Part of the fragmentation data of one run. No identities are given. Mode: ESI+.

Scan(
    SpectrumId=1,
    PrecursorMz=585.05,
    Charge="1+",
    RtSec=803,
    mzs=[83.17, 87.13, 89.15, 109.21, 133.22, 142.17, 173.54, 173.55, 177.29, 257.31, 259.33, 263.50, 283.46, 327.61, 371.60, 372.60, 584.90, 585.05],
    intensities=[8, 9, 100, 9, 86, 10, 8, 11, 25, 9, 16, 11, 8, 32, 95, 19, 14, 24]
)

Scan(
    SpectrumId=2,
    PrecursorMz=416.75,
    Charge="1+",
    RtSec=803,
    mzs=[69.14, 95.18, 101.16, 109.21, 111.15, 115.19, 121.22, 129.18, 129.22, 143.21, 161.24, 201.31, 227.39, 263.46, 277.49, 369.66, 387.66, 401.61],
    intensities=[20, 21, 19, 16, 58, 36, 14, 44, 39, 61, 35, 33, 100, 23, 33, 6, 8, 18]
)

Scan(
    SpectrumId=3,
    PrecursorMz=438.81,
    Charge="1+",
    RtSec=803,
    mzs=[89.15, 90.15, 130.22, 133.22, 134.22, 151.25, 177.29, 195.32, 239.39, 240.39, 421.77],
    intensities=[51, 1, 5, 43, 2, 5, 8, 4, 100, 8, 5]
)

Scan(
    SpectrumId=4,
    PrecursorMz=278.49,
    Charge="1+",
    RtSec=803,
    mzs=[107.18, 122.22, 151.21, 166.25, 167.26, 173.55, 201.25, 219.27, 278.49],
    intensities=[1, 1, 46, 100, 1, 2, 5, 7, 93]
)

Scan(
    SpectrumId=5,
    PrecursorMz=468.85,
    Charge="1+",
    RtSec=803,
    mzs=[69.14, 81.15, 89.15, 95.18, 107.19, 109.21, 121.22, 130.22, 133.22, 135.25, 177.29, 195.32, 239.39, 283.46, 284.46, 427.67, 451.81, 468.88],
    intensities=[5, 9, 68, 7, 3, 6, 4, 3, 55, 4, 17, 5, 9, 100, 12, 3, 7, 33]
)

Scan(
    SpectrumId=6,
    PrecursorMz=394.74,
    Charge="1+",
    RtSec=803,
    mzs=[71.16, 89.15, 90.15, 107.18, 130.22, 133.22, 134.22, 151.25, 173.54, 177.29, 195.32, 196.32, 377.70],
    intensities=[2, 45, 2, 4, 4, 30, 2, 5, 1, 6, 100, 7, 4]
)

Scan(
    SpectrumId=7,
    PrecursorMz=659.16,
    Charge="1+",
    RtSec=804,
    mzs=[85.19, 87.13, 89.15, 117.21, 130.22, 131.20, 133.22, 134.22, 173.54, 177.29, 221.36, 415.66, 459.74, 460.74, 642.12, 643.12, 659.04, 659.16],
    intensities=[5, 8, 100, 4, 4, 5, 93, 5, 12, 32, 6, 4, 63, 16, 16, 7, 5, 52]
)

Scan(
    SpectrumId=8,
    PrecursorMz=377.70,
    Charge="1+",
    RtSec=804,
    mzs=[71.16, 85.19, 87.13, 89.15, 90.15, 95.18, 107.18, 130.22, 133.22, 134.22, 151.25, 177.29, 179.27, 195.32, 196.32, 377.64, 377.68],
    intensities=[5, 3, 1, 95, 4, 1, 8, 5, 51, 2, 12, 10, 1, 100, 8, 6, 1]
)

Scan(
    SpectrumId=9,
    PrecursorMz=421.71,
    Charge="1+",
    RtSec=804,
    mzs=[69.14, 89.15, 95.18, 109.21, 121.22, 127.24, 133.22, 169.25, 173.54, 195.32, 215.34, 216.35, 217.41, 235.44, 239.39, 255.48, 421.71, 421.74],
    intensities=[3, 20, 4, 8, 3, 9, 15, 4, 4, 6, 5, 5, 3, 6, 19, 9, 100, 3]
)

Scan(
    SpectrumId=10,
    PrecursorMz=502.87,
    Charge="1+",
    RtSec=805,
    mzs=[81.15, 95.18, 107.19, 109.21, 121.22, 173.55, 203.33, 269.44, 277.49, 279.51, 283.47, 297.50, 309.55, 403.72, 421.71, 422.72, 435.78, 453.77],
    intensities=[29, 39, 28, 35, 31, 35, 25, 35, 28, 24, 29, 29, 24, 35, 100, 36, 31, 59]
)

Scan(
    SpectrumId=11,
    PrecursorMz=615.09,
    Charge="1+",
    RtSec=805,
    mzs=[85.19, 89.15, 90.15, 95.18, 107.19, 109.21, 121.22, 133.22, 134.22, 173.54, 177.29, 178.29, 221.36, 415.67, 416.67, 417.67, 599.05, 600.06],
    intensities=[5, 100, 16, 5, 4, 5, 6, 75, 20, 20, 22, 6, 5, 28, 46, 8, 23, 6]
)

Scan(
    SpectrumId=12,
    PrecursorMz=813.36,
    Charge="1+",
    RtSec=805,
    mzs=[95.18, 97.20, 109.21, 123.24, 173.54, 173.55, 191.19, 221.44, 239.47, 313.58, 314.59, 331.61, 465.71, 466.72, 539.82, 540.83, 552.05, 553.05],
    intensities=[5, 1, 3, 1, 3, 3, 2, 1, 8, 100, 27, 2, 5, 2, 15, 7, 40, 28]
)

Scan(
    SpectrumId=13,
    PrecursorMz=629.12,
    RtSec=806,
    mzs=[81.15, 87.13, 89.15, 95.18, 105.17, 109.21, 121.22, 123.24, 133.22, 173.54, 177.29, 221.36, 415.67, 416.67, 588.13, 628.94, 629.00, 629.12],
    intensities=[7, 6, 100, 10, 6, 8, 8, 6, 99, 31, 28, 6, 91, 27, 6, 55, 24, 43]
)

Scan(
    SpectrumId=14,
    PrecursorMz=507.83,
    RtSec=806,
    mzs=[69.14, 81.15, 95.18, 97.20, 107.19, 109.21, 111.19, 121.22, 123.24, 135.25, 137.27, 217.41, 235.44, 459.73, 459.77, 467.74, 507.83, 507.87],
    intensities=[5, 8, 9, 5, 5, 4, 4, 6, 4, 5, 4, 4, 6, 5, 7, 10, 100, 76]
)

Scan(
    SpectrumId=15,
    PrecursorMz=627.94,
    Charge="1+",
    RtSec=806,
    mzs=[89.15, 133.22, 173.55, 177.29, 415.66, 423.64, 437.67, 438.67, 451.66, 465.69, 466.70, 523.79, 536.81, 538.83, 552.82, 553.82, 627.94, 628.00],
    intensities=[23, 22, 7, 6, 25, 7, 4, 6, 5, 5, 7, 3, 3, 4, 8, 5, 100, 8]
)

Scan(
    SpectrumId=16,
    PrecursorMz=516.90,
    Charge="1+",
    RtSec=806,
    mzs=[81.15, 95.18, 107.19, 109.21, 121.22, 123.24, 133.23, 137.23, 173.54, 203.33, 235.40, 263.46, 277.49, 291.52, 295.52, 309.55, 477.77],
    intensities=[46, 72, 42, 71, 48, 42, 57, 38, 81, 44, 63, 57, 68, 100, 44, 80, 29]
)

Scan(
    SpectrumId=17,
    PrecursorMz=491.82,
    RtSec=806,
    mzs=[81.15, 95.18, 107.19, 109.21, 121.22, 123.24, 149.24, 155.26, 172.30, 281.53, 288.52, 341.61, 348.60, 432.74, 443.75, 491.79, 491.82, 491.86],
    intensities=[7, 7, 5, 10, 5, 5, 4, 5, 6, 32, 13, 14, 30, 13, 4, 11, 100, 43]
)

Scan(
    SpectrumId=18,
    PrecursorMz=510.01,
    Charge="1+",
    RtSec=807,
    mzs=[89.15, 173.54, 253.52, 254.50, 255.49, 255.50, 271.54, 277.49, 281.57, 282.56, 283.46, 283.56, 299.60, 309.55, 509.81, 509.85, 509.89, 510.01],
    intensities=[7, 11, 37, 100, 8, 16, 35, 7, 33, 97, 7, 16, 34, 17, 7, 46, 8, 63]
)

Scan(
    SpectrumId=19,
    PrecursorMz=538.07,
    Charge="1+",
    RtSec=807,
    mzs=[95.18, 97.20, 109.21, 121.22, 133.23, 173.54, 173.55, 281.53, 281.57, 282.53, 282.56, 283.56, 299.60, 300.61, 502.85, 537.87, 537.91, 538.07],
    intensities=[2, 1, 2, 1, 2, 2, 4, 5, 34, 8, 100, 19, 35, 8, 3, 9, 7, 34]
)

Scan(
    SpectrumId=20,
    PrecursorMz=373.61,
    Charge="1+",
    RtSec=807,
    mzs=[67.12, 69.14, 81.15, 83.17, 93.16, 95.18, 97.20, 107.19, 109.21, 121.22, 127.15, 133.23, 135.25, 147.26, 217.41, 235.44, 333.57, 373.74],
    intensities=[31, 58, 66, 38, 29, 67, 31, 26, 38, 27, 13, 38, 27, 37, 98, 100, 57, 32]
)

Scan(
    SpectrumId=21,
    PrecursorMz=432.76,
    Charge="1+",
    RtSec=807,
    mzs=[81.15, 97.20, 107.19, 121.22, 125.22, 135.25, 139.25, 149.28, 163.31, 167.31, 181.34, 203.33, 217.36, 231.39, 245.42, 259.45, 401.69, 415.72],
    intensities=[16, 25, 16, 19, 39, 16, 26, 23, 24, 17, 18, 100, 56, 48, 70, 86, 63, 18]
)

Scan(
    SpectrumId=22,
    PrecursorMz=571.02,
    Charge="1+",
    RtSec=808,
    mzs=[85.19, 87.13, 89.15, 90.15, 130.22, 133.22, 134.22, 173.55, 177.29, 178.29, 221.36, 283.46, 327.53, 371.60, 372.60, 553.98, 554.98, 571.02],
    intensities=[6, 5, 100, 4, 4, 83, 7, 5, 27, 3, 5, 4, 5, 74, 18, 20, 10, 29]
)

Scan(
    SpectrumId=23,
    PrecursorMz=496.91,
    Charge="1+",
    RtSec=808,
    mzs=[89.15, 95.18, 105.14, 109.21, 133.22, 134.22, 149.21, 163.24, 164.24, 177.29, 239.39, 283.46, 284.46, 299.52, 300.52, 313.55, 479.87, 496.91],
    intensities=[67, 5, 9, 5, 54, 5, 11, 39, 5, 18, 5, 100, 16, 25, 5, 8, 4, 6]
)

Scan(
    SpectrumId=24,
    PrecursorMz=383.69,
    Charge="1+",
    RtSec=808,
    mzs=[69.14, 81.15, 83.17, 95.18, 97.20, 109.21, 111.23, 121.22, 123.24, 125.26, 137.23, 155.26, 221.41, 305.59, 333.61, 334.61, 369.67, 383.66],
    intensities=[56, 22, 41, 40, 41, 43, 35, 31, 51, 20, 41, 62, 21, 71, 100, 28, 18, 24]
)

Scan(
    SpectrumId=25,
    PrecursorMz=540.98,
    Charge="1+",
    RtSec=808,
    mzs=[71.16, 87.13, 89.15, 101.16, 109.21, 133.22, 134.22, 177.29, 221.36, 239.39, 283.45, 307.53, 327.53, 328.53, 523.94, 540.87, 540.98, 541.07],
    intensities=[4, 4, 72, 3, 5, 71, 7, 17, 4, 4, 6, 5, 100, 22, 4, 6, 14, 5]
)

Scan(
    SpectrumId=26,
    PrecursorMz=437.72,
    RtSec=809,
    mzs=[71.16, 81.15, 89.15, 95.14, 95.18, 109.21, 130.22, 133.22, 151.25, 173.54, 177.29, 195.32, 239.39, 387.67, 405.70, 421.77, 437.72, 437.76],
    intensities=[1, 1, 44, 1, 1, 5, 5, 40, 5, 4, 7, 5, 100, 1, 1, 6, 75, 8]
)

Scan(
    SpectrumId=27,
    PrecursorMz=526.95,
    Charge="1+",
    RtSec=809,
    mzs=[71.16, 85.19, 89.15, 90.15, 95.18, 109.21, 133.22, 134.22, 173.54, 177.29, 178.29, 277.49, 309.55, 327.53, 328.53, 329.53, 510.91, 511.92],
    intensities=[11, 6, 100, 18, 6, 8, 82, 20, 10, 22, 11, 7, 6, 54, 56, 12, 31, 9]
)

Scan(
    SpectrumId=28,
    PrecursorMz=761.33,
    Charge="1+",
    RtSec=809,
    mzs=[87.13, 87.13, 89.15, 130.21, 131.20, 133.22, 134.22, 173.55, 175.27, 177.29, 178.29, 221.36, 283.45, 327.52, 503.81, 547.87, 548.88, 761.33],
    intensities=[10, 3, 83, 10, 5, 100, 6, 8, 7, 42, 4, 9, 5, 4, 6, 99, 28, 81]
)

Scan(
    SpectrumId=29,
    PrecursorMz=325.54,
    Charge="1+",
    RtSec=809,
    mzs=[67.12, 69.14, 79.13, 81.15, 87.11, 93.16, 95.18, 97.11, 119.20, 121.22, 155.24, 168.25, 173.55, 284.58, 291.52, 293.48, 294.48, 325.54],
    intensities=[21, 21, 26, 42, 31, 39, 33, 14, 22, 27, 27, 35, 32, 23, 20, 63, 30, 100]
)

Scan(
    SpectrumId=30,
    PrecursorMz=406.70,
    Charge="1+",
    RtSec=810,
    mzs=[69.14, 83.17, 95.18, 138.26, 173.27, 199.31, 237.36, 263.40, 265.42, 276.54, 281.43, 293.48, 325.54, 326.55, 357.60, 389.67, 406.70, 406.73],
    intensities=[47, 19, 13, 12, 15, 45, 33, 15, 34, 13, 26, 28, 100, 19, 34, 28, 18, 17]
)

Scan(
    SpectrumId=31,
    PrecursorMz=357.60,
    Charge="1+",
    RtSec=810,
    mzs=[81.15, 87.11, 93.16, 95.18, 97.11, 109.21, 121.22, 147.26, 155.24, 157.26, 167.25, 173.54, 291.52, 293.48, 316.55, 325.54, 326.55, 357.60],
    intensities=[24, 27, 14, 30, 26, 14, 24, 17, 33, 14, 15, 29, 21, 69, 15, 100, 22, 23]
)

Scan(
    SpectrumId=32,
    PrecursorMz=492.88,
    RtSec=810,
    mzs=[81.15, 95.18, 109.21, 121.22, 123.24, 135.25, 173.54, 178.30, 238.38, 281.53, 282.53, 288.52, 348.60, 349.60, 432.74, 433.74, 492.82, 492.86],
    intensities=[14, 16, 12, 12, 9, 11, 10, 13, 54, 100, 18, 9, 29, 12, 30, 17, 60, 22]
)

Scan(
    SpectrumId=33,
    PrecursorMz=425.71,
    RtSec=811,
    mzs=[69.14, 83.17, 89.15, 90.15, 95.18, 101.16, 109.21, 123.24, 133.22, 134.22, 135.25, 173.54, 173.55, 239.39, 240.39, 343.47, 375.66, 425.71],
    intensities=[3, 3, 15, 3, 4, 4, 3, 4, 8, 3, 3, 4, 4, 14, 12, 3, 4, 100]
)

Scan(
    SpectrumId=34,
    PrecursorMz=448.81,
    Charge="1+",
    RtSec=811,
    mzs=[81.15, 83.17, 95.18, 107.19, 109.21, 119.20, 133.23, 135.25, 147.26, 173.54, 215.34, 281.53, 282.53, 399.65, 407.68, 417.71, 448.76, 448.79],
    intensities=[7, 4, 7, 5, 10, 5, 5, 5, 4, 4, 4, 100, 14, 4, 5, 7, 29, 7]
)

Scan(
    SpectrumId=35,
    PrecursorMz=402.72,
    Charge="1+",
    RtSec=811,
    mzs=[81.15, 95.18, 109.21, 111.15, 155.26, 171.31, 173.54, 218.41, 233.19, 266.52, 281.53, 294.54, 304.54, 322.57, 339.59, 340.59, 354.62, 385.69],
    intensities=[15, 16, 21, 16, 16, 81, 28, 15, 5, 15, 39, 18, 25, 86, 15, 100, 33, 6]
)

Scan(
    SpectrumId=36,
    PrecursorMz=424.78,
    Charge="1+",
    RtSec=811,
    mzs=[69.14, 81.15, 83.17, 89.15, 95.18, 101.16, 107.19, 109.21, 121.22, 123.24, 133.22, 134.22, 135.25, 239.39, 240.39, 343.47, 375.66, 408.75],
    intensities=[16, 16, 16, 80, 23, 20, 17, 30, 15, 15, 62, 21, 18, 100, 79, 31, 14, 19]
)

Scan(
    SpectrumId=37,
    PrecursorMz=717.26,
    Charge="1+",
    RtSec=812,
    mzs=[87.13, 89.15, 90.15, 130.22, 131.20, 133.22, 134.22, 173.54, 177.29, 178.29, 221.36, 283.46, 309.50, 415.66, 459.74, 503.81, 504.81, 717.26],
    intensities=[9, 100, 4, 8, 5, 97, 5, 10, 29, 3, 6, 4, 3, 3, 3, 73, 22, 43]
)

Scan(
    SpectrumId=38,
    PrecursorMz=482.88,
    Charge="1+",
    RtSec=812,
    mzs=[71.16, 85.19, 87.13, 89.15, 90.15, 130.22, 133.22, 134.22, 151.25, 177.29, 195.32, 239.39, 271.53, 283.46, 284.46, 465.84, 466.84, 482.88],
    intensities=[4, 4, 2, 79, 3, 7, 58, 3, 2, 20, 4, 4, 3, 100, 13, 24, 9, 9]
)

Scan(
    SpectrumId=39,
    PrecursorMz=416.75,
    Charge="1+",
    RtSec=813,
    mzs=[69.14, 81.15, 95.18, 109.21, 121.22, 123.24, 135.25, 279.51, 289.54, 307.57, 317.56, 321.60, 335.59, 349.62, 353.62, 367.65, 368.65, 399.71],
    intensities=[16, 36, 45, 35, 19, 23, 20, 20, 46, 36, 81, 78, 100, 21, 52, 82, 16, 11]
)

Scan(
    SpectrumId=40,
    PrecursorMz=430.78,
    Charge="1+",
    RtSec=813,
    mzs=[69.14, 81.15, 83.17, 95.18, 97.20, 109.21, 123.24, 137.27, 167.24, 201.35, 321.60, 331.59, 335.63, 345.62, 349.62, 363.65, 381.68, 413.74],
    intensities=[23, 44, 24, 49, 27, 38, 31, 22, 24, 40, 35, 61, 89, 27, 52, 51, 100, 22]
)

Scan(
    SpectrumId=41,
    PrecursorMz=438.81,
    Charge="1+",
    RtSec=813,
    mzs=[71.16, 85.19, 89.15, 90.15, 130.22, 133.22, 134.22, 151.25, 173.54, 177.29, 195.32, 239.39, 240.39, 271.53, 421.77, 422.77, 438.72, 438.81],
    intensities=[9, 5, 73, 2, 7, 54, 2, 5, 3, 11, 4, 100, 8, 2, 34, 8, 2, 2]
)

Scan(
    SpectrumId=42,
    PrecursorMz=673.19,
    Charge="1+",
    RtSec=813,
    mzs=[87.13, 89.15, 90.15, 130.22, 131.20, 133.22, 134.22, 173.55, 177.29, 221.36, 283.46, 327.53, 371.60, 415.67, 459.74, 460.74, 672.98, 673.19],
    intensities=[8, 100, 4, 4, 3, 100, 5, 3, 30, 6, 4, 3, 3, 5, 90, 21, 3, 47]
)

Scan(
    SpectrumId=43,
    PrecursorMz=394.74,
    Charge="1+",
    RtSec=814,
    mzs=[69.14, 71.16, 85.19, 89.15, 90.15, 97.20, 107.18, 109.21, 130.22, 133.22, 134.22, 151.25, 177.29, 195.32, 196.32, 271.53, 377.70, 378.70],
    intensities=[2, 11, 7, 80, 2, 2, 5, 2, 3, 41, 2, 7, 10, 100, 7, 3, 45, 9]
)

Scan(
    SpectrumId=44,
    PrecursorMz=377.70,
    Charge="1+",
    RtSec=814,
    mzs=[69.14, 71.16, 73.10, 85.19, 89.15, 97.20, 107.18, 117.17, 130.22, 133.22, 151.25, 173.54, 177.29, 179.27, 195.32, 345.62, 377.64, 377.70],
    intensities=[4, 31, 6, 17, 100, 4, 8, 12, 10, 49, 14, 8, 9, 9, 54, 6, 6, 12]
)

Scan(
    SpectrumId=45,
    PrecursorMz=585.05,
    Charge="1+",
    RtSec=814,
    mzs=[87.13, 89.15, 90.15, 95.18, 130.21, 133.22, 134.22, 177.29, 178.29, 221.36, 239.39, 283.45, 307.53, 327.53, 371.60, 372.60, 568.01, 585.05],
    intensities=[3, 87, 3, 2, 3, 80, 5, 23, 3, 6, 3, 5, 2, 5, 100, 21, 3, 27]
)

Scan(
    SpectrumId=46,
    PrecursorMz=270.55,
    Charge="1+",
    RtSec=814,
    mzs=[57.13, 58.12, 64.55, 71.16, 115.33, 132.14, 139.58, 158.31, 158.35, 173.54, 173.55, 199.38, 215.83, 225.35, 230.48, 253.37, 270.55, 270.58],
    intensities=[26, 1, 2, 24, 1, 1, 2, 34, 3, 4, 6, 4, 1, 2, 8, 1, 100, 26]
)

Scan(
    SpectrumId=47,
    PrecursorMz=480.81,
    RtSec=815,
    mzs=[69.14, 81.15, 83.17, 87.13, 89.15, 95.18, 97.20, 109.21, 121.22, 145.19, 173.54, 245.47, 263.50, 295.56, 341.45, 431.71, 432.71, 480.81],
    intensities=[32, 29, 38, 41, 35, 49, 33, 39, 29, 36, 54, 52, 72, 41, 42, 100, 34, 78]
)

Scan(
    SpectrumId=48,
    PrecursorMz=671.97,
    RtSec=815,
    mzs=[87.13, 89.15, 130.22, 133.22, 173.54, 177.29, 221.36, 371.60, 415.66, 451.70, 459.74, 567.86, 568.86, 611.89, 612.90, 653.94, 671.97, 672.06],
    intensities=[6, 83, 8, 86, 13, 30, 6, 4, 5, 6, 100, 13, 6, 8, 5, 6, 69, 21]
)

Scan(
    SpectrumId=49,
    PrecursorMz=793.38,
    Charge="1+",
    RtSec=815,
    mzs=[86.18, 173.54, 173.55, 199.38, 227.40, 261.56, 285.85, 340.60, 341.60, 408.73, 453.79, 454.80, 566.99, 567.99, 680.19, 681.19, 702.65, 793.38],
    intensities=[12, 25, 41, 41, 86, 10, 9, 100, 22, 9, 68, 20, 61, 34, 60, 64, 10, 20]
)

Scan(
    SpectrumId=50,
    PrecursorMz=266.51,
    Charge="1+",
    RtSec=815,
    mzs=[69.14, 82.15, 83.17, 93.16, 100.21, 121.22, 128.27, 130.12, 138.26, 143.26, 146.85, 146.86, 173.54, 185.07, 225.42, 226.42, 235.37, 266.51],
    intensities=[5, 4, 4, 3, 13, 22, 19, 5, 69, 5, 4, 4, 5, 4, 80, 3, 4, 100]
)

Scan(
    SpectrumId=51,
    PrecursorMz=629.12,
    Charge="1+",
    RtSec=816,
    mzs=[87.13, 89.15, 90.15, 130.22, 131.20, 133.22, 134.22, 177.29, 178.29, 221.36, 239.39, 283.46, 327.53, 371.60, 415.67, 416.67, 612.08, 629.12],
    intensities=[6, 95, 4, 10, 4, 100, 6, 28, 2, 7, 2, 3, 4, 5, 97, 19, 3, 43]
)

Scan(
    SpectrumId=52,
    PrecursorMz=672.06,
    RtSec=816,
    mzs=[87.13, 89.15, 130.22, 131.20, 133.22, 177.29, 221.36, 265.43, 283.46, 415.67, 459.74, 497.80, 567.86, 568.86, 611.89, 656.15, 671.97, 672.06],
    intensities=[7, 97, 3, 4, 94, 28, 7, 3, 4, 4, 100, 7, 5, 3, 3, 3, 22, 41]
)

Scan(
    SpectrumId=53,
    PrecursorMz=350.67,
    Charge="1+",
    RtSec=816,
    mzs=[69.14, 71.16, 85.19, 89.15, 90.15, 107.18, 130.22, 133.22, 151.25, 152.25, 173.54, 263.46, 319.54, 333.61, 333.63, 334.63],
    intensities=[2, 21, 13, 88, 2, 4, 10, 27, 100, 6, 3, 3, 2, 2, 30, 7]
)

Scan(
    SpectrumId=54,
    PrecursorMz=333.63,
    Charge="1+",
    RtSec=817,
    mzs=[71.16, 83.17, 85.19, 89.15, 90.15, 107.18, 109.21, 111.23, 130.22, 133.22, 151.25, 165.22, 173.54, 173.55, 324.38, 333.61, 333.63, 333.67],
    intensities=[30, 2, 17, 100, 3, 5, 2, 3, 5, 22, 46, 4, 4, 4, 1, 4, 2, 2]
)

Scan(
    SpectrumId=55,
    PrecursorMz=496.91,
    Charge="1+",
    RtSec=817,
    mzs=[71.16, 87.13, 89.15, 90.15, 109.21, 130.22, 133.22, 134.22, 163.24, 173.54, 177.29, 195.32, 239.39, 283.46, 284.46, 479.87, 480.87, 496.91],
    intensities=[1, 2, 54, 3, 2, 5, 47, 3, 2, 3, 15, 4, 4, 100, 14, 4, 2, 6]
)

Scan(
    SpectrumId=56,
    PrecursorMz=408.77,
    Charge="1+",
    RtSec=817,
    mzs=[71.16, 73.10, 89.15, 90.15, 107.18, 109.21, 117.17, 130.22, 133.22, 151.25, 173.54, 173.55, 177.29, 195.32, 196.32, 197.39, 363.67, 391.73],
    intensities=[4, 4, 55, 2, 5, 3, 3, 3, 36, 6, 4, 3, 7, 100, 7, 3, 7, 4]
)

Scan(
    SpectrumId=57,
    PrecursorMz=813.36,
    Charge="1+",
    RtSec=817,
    mzs=[95.18, 109.21, 123.24, 173.54, 239.47, 240.48, 313.58, 314.59, 315.59, 465.71, 466.72, 511.47, 539.82, 540.83, 541.83, 552.05, 553.05, 554.06],
    intensities=[7, 4, 5, 4, 8, 3, 100, 57, 11, 5, 6, 3, 7, 9, 8, 18, 46, 19]
)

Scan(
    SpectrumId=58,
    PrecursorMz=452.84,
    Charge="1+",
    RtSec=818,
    mzs=[71.16, 87.13, 89.15, 90.15, 95.18, 109.21, 130.22, 133.22, 134.22, 151.25, 173.54, 177.29, 195.32, 239.39, 240.39, 435.80, 452.76, 452.84],
    intensities=[2, 1, 45, 1, 2, 2, 4, 38, 2, 5, 3, 6, 4, 100, 8, 4, 3, 1]
)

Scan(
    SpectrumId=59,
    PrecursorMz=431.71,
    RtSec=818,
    mzs=[69.14, 81.15, 83.17, 95.18, 97.20, 109.21, 121.22, 123.24, 147.26, 161.29, 241.42, 245.47, 263.50, 332.60, 336.63, 350.62, 382.68, 431.71],
    intensities=[59, 66, 56, 81, 54, 75, 37, 42, 34, 34, 92, 74, 77, 56, 39, 100, 85, 31]
)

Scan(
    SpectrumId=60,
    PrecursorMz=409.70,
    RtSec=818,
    mzs=[69.14, 81.15, 83.17, 89.15, 90.15, 95.18, 109.21, 123.24, 133.22, 134.22, 151.25, 177.29, 195.32, 196.32, 364.67, 392.73, 409.67, 409.70],
    intensities=[5, 6, 5, 34, 7, 5, 6, 4, 18, 6, 4, 4, 53, 23, 3, 4, 4, 100]
)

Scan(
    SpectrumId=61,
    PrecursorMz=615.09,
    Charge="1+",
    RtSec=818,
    mzs=[87.13, 89.15, 90.15, 109.21, 130.22, 133.22, 134.22, 135.25, 173.54, 173.55, 177.29, 221.36, 327.53, 371.59, 415.67, 416.67, 598.05, 615.09],
    intensities=[6, 100, 4, 5, 10, 94, 5, 3, 3, 12, 32, 5, 5, 6, 98, 23, 6, 45]
)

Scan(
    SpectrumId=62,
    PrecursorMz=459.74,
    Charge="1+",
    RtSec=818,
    mzs=[69.14, 73.14, 83.17, 89.15, 95.18, 109.21, 145.27, 173.54, 175.19, 201.23, 263.33, 319.45, 320.45, 321.54, 392.68, 459.74, 459.76, 459.80],
    intensities=[5, 7, 7, 100, 5, 9, 55, 12, 36, 7, 5, 44, 7, 4, 6, 9, 27, 5]
)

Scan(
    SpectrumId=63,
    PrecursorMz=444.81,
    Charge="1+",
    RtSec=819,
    mzs=[95.18, 121.22, 125.22, 135.25, 149.28, 163.31, 199.29, 203.33, 217.36, 245.42, 305.55, 315.54, 333.57, 337.61, 365.63, 405.70, 415.72, 416.72],
    intensities=[23, 24, 19, 18, 20, 18, 100, 42, 17, 22, 59, 29, 45, 37, 41, 19, 98, 19]
)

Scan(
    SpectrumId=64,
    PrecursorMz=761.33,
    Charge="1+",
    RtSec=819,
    mzs=[87.13, 89.15, 90.15, 130.22, 133.22, 134.22, 173.54, 175.27, 177.29, 221.36, 283.46, 309.50, 327.53, 503.80, 547.88, 548.88, 723.04, 761.33],
    intensities=[8, 68, 5, 8, 100, 7, 25, 3, 33, 8, 4, 5, 4, 8, 92, 29, 3, 68]
)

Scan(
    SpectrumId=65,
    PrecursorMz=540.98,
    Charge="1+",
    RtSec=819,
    mzs=[89.15, 90.15, 91.15, 95.18, 109.21, 133.22, 134.22, 135.22, 173.54, 177.29, 178.29, 277.49, 327.53, 328.53, 329.53, 330.54, 493.84, 507.83],
    intensities=[100, 20, 8, 10, 7, 75, 31, 12, 20, 19, 11, 8, 34, 59, 67, 12, 4, 4]
)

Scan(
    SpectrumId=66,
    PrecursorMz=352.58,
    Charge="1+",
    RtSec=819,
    mzs=[85.19, 89.15, 111.15, 132.12, 173.54, 173.55, 195.32, 236.38, 242.52, 277.46, 292.50, 293.50, 310.52, 335.61, 338.55, 339.55, 352.58, 352.67],
    intensities=[3, 3, 4, 1, 5, 4, 3, 5, 7, 4, 34, 6, 13, 4, 33, 8, 100, 3]
)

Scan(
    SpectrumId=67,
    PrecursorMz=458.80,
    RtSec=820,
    mzs=[89.15, 95.18, 109.21, 121.22, 123.24, 145.27, 173.25, 173.54, 175.19, 319.45, 331.59, 359.61, 377.64, 391.67, 391.71, 409.70, 409.74, 458.81],
    intensities=[100, 30, 33, 21, 21, 48, 26, 30, 29, 65, 21, 44, 27, 60, 22, 27, 22, 88]
)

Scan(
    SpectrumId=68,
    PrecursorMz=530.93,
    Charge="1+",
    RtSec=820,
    mzs=[97.16, 109.21, 119.20, 121.22, 125.22, 133.23, 135.25, 146.85, 147.26, 151.25, 161.29, 193.31, 197.31, 229.37, 235.40, 271.46, 291.52],
    intensities=[74, 100, 79, 68, 70, 78, 88, 48, 78, 70, 68, 82, 87, 70, 82, 66, 87]
)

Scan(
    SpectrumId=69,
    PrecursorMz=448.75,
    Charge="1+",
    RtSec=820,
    mzs=[67.12, 81.15, 83.17, 95.18, 109.21, 121.22, 123.24, 137.27, 173.30, 173.54, 201.31, 243.45, 245.38, 261.48, 293.54, 294.54, 399.65, 448.75],
    intensities=[15, 31, 8, 36, 20, 9, 14, 13, 8, 21, 9, 11, 9, 18, 100, 16, 30, 13]
)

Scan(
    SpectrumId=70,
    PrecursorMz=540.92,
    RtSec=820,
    mzs=[87.13, 89.15, 90.15, 130.22, 133.22, 134.22, 173.54, 177.29, 195.32, 221.36, 239.39, 283.46, 309.50, 327.53, 328.53, 523.94, 524.94, 540.98],
    intensities=[2, 70, 3, 1, 69, 4, 3, 18, 2, 4, 4, 5, 1, 100, 16, 2, 2, 15]
)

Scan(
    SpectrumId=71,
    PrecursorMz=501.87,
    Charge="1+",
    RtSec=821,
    mzs=[81.15, 83.17, 95.18, 109.21, 113.17, 121.22, 135.25, 139.21, 167.24, 173.55, 203.33, 277.49, 309.55, 323.58, 403.72, 435.78, 501.82, 501.87],
    intensities=[4, 4, 6, 7, 6, 4, 4, 4, 5, 7, 4, 11, 13, 6, 5, 4, 7, 100]
)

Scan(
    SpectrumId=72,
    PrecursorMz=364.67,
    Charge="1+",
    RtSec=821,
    mzs=[71.16, 73.10, 81.15, 85.19, 89.15, 95.18, 107.18, 117.17, 121.22, 130.22, 133.22, 146.84, 151.25, 152.25, 179.27, 319.60, 333.57, 333.61],
    intensities=[7, 16, 3, 3, 63, 3, 4, 8, 3, 3, 12, 2, 100, 3, 4, 3, 3, 4]
)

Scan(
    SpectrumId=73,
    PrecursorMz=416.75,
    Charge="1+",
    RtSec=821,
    mzs=[81.15, 95.18, 109.21, 113.17, 121.22, 135.25, 173.54, 229.37, 307.57, 317.56, 318.57, 335.59, 336.59, 353.62, 354.62, 367.65, 368.65, 416.73],
    intensities=[10, 12, 9, 7, 7, 8, 10, 8, 22, 44, 7, 100, 18, 92, 18, 38, 10, 4]
)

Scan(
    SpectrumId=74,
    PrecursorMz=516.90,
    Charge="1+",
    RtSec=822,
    mzs=[81.15, 95.18, 109.21, 121.22, 127.20, 135.25, 173.54, 203.33, 255.41, 277.49, 279.51, 291.52, 309.55, 311.57, 417.75, 435.74, 436.75, 467.80],
    intensities=[64, 47, 56, 34, 30, 31, 43, 30, 33, 83, 33, 43, 75, 56, 43, 100, 41, 57]
)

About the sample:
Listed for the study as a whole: Synechococcus, environmental samples
Acquired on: Orbitrap ID-X
Study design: Interlaboratory comparison of LC-MS analysis of marine dissolved organic matter and algal extracts. Samples include algal extracts (A), a mixture (M), and dilutions/mixtures thereof, with blanks and QC mixes measured in triplicate in positive mode.
Preparation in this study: Solid-phase extraction (PPL) of marine DOM and algal extracts; LC-MS/MS on Orbitrap ID-X, positive mode, data-dependent MS2.
Method: Orbitrap ID-X, positive mode, MS2
Extract: PPL solid-phase extraction
Title: DOM Interlab-LCMS 2021 - lab13
Keywords: DOM, Interlab study
